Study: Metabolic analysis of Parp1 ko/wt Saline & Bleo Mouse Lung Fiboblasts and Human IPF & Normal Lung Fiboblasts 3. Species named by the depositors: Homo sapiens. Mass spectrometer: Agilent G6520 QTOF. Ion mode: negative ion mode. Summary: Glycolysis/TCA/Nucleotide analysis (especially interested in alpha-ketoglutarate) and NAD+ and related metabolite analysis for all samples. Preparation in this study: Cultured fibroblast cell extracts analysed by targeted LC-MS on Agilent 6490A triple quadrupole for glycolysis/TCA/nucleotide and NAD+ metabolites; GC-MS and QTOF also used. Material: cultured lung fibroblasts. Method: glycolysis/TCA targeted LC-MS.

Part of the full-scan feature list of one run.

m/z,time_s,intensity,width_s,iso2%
773.531,198,8.4e3,34,-
500.277,198,3.7e3,15,-
326.111,198,3.1e3,15,-
775.544,198,2.9e3,45,-
771.515,199,7.9e3,29,-
293.178,200,1.8e3,13,-
745.501,201,5.7e4,23,-
748.520,202,3.1e4,31,-
452.277,202,1.0e4,16,-
743.487,202,3.3e3,21,-
151.051,203,1.4e3,4,-
1176.234,203,1.4e3,38,-
193.056,204,2.4e3,16,-
208.071,204,1.6e3,102,-
747.516,205,7.6e4,29,-
717.472,205,1.8e3,17,-
217.003,206,3.3e3,83,-
719.485,207,3.2e4,22,-
339.199,208,3.4e3,12,9
721.500,209,2.4e4,32,-
143.107,209,1.8e3,45,-
693.469,210,5.1e3,20,-
325.183,211,5.3e3,13,-
265.146,211,3.8e3,11,-
367.356,212,2.3e3,15,-
243.061,214,8.5e3,18,-
326.185,215,1.4e3,15,-
279.038,216,1.3e4,20,38
365.341,216,3.2e3,14,-
311.168,217,6.2e3,15,-
693.971,218,1.4e3,82,-
223.024,221,1.7e3,7,-
312.170,221,1.3e3,12,-
297.152,223,2.1e3,17,-
193.054,225,2.2e3,61,-
337.310,225,2.1e3,15,-
388.251,226,1.4e3,15,-
256.060,227,1.4e3,14,-
357.277,228,1.4e3,12,-
311.295,230,3.0e3,17,-
359.294,230,1.5e3,19,-
355.263,233,1.4e3,12,-
278.054,234,1.3e3,16,-
333.277,235,2.1e3,16,-
331.263,236,1.7e4,15,-
309.279,236,1.0e4,15,-
297.279,236,2.4e3,17,-
363.209,237,5.3e3,13,-
249.032,237,2.8e3,34,-
367.233,237,1.6e3,14,-
285.100,238,3.1e3,143,-
327.232,239,6.6e4,14,-
242.078,239,2.1e3,21,-
329.247,240,3.6e4,14,-
365.216,240,3.2e3,11,-
283.264,242,2.8e5,15,2
307.262,242,8.8e3,16,-
379.250,242,3.8e3,13,10
909.548,242,2.2e3,31,-
295.263,242,1.8e3,16,-
911.562,243,1.8e3,38,-
121.034,243,1.4e3,34,-
305.246,245,2.5e4,16,-
715.971,245,2.2e3,20,-
151.054,245,1.5e3,17,-
1176.234,245,1.4e3,38,-
303.232,247,1.8e5,15,-
339.208,248,5.4e3,15,43
281.248,249,2.6e5,15,-
377.234,249,2.7e3,16,-
239.059,249,2.5e3,30,-
317.223,249,1.9e3,18,-
910.553,249,1.4e3,31,-
883.532,250,1.1e4,32,-
301.216,251,1.3e4,14,-
201.022,251,1.3e4,13,-
881.517,251,8.9e3,26,-
269.247,251,7.5e3,17,-
134.046,251,1.6e3,15,-
223.025,253,2.5e3,31,-
885.548,254,3.6e4,40,18
884.536,254,5.7e3,32,-
121.062,254,1.4e3,11,-
202.027,254,1.4e3,10,-
279.232,255,1.2e5,14,-
267.232,256,2.7e3,18,-
143.106,256,1.6e3,134,-
351.220,258,6.1e3,17,-
255.233,259,4.5e5,15,2
277.216,259,7.1e3,15,-
435.293,260,2.2e3,15,-
113.023,261,1.8e3,30,-
857.517,262,1.4e4,31,-
253.217,264,5.9e4,16,-
833.517,264,4.0e3,31,-
861.546,264,3.1e3,28,-
835.531,264,3.0e3,32,-
215.032,265,3.3e4,29,38
179.055,265,2.7e3,22,-
267.230,266,1.7e3,7,-
